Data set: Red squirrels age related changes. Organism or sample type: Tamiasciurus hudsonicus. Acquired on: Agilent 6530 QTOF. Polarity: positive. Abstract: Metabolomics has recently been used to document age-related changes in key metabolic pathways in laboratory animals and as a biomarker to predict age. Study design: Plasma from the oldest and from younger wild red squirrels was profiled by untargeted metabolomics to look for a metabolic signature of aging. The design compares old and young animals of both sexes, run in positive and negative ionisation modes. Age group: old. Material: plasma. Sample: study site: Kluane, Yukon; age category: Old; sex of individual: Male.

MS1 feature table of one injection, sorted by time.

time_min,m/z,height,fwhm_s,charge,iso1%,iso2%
24.02,176.953,3.8e3,7,-,-,-
24.02,133.930,3.5e3,7,-,-,-
24.02,799.535,3.5e3,4,-,-,-
24.02,864.508,3.4e3,5,1,59,-
24.02,882.485,3.3e3,5,-,-,-
24.02,861.497,3.3e3,5,-,-,-
24.02,907.772,3.1e3,4,1,70,-
24.02,144.968,3.0e3,8,-,-,-
24.02,927.742,2.8e3,4,-,-,-
24.02,185.106,2.7e3,7,-,-,-
24.02,702.544,1.3e4,3,-,-,-
24.02,724.525,6.2e3,3,-,-,-
24.02,185.989,4.0e3,8,-,-,-
24.02,808.559,3.1e3,9,-,-,-
24.02,919.726,2.8e3,5,-,-,-
24.03,740.525,2.9e3,4,-,-,-
24.04,589.248,1.0e4,4,1,42,15
24.04,876.554,8.5e3,3,1,56,26
24.04,790.534,7.3e3,4,2,70,-
24.04,836.505,5.9e3,3,1,56,56
24.04,846.526,5.7e3,3,-,-,-
24.04,796.520,3.8e3,7,2,74,-
24.04,718.540,3.8e3,4,-,-,-
24.04,897.484,3.2e3,4,1,84,-
24.04,809.541,2.7e3,5,-,-,-
24.05,476.315,1.3e4,4,1,28,9
24.05,854.569,1.3e4,4,1,60,-
24.05,810.566,7.7e3,4,1,52,29
24.05,775.533,7.5e3,4,-,-,-
24.05,776.025,7.5e3,3,1,26,-
24.05,337.168,7.5e3,4,1,20,40
24.05,832.556,5.3e3,2,-,-,-
24.05,840.514,4.9e3,3,1,55,31
24.05,858.488,4.4e3,3,1,57,-
24.05,406.742,4.1e3,4,2,55,-
24.05,405.742,3.2e3,3,2,65,-
24.05,833.547,3.1e3,3,-,-,-
24.05,785.013,3.0e3,3,2,124,-
24.05,447.382,2.7e3,3,1,35,-
24.06,787.532,6.4e3,10,2,65,-
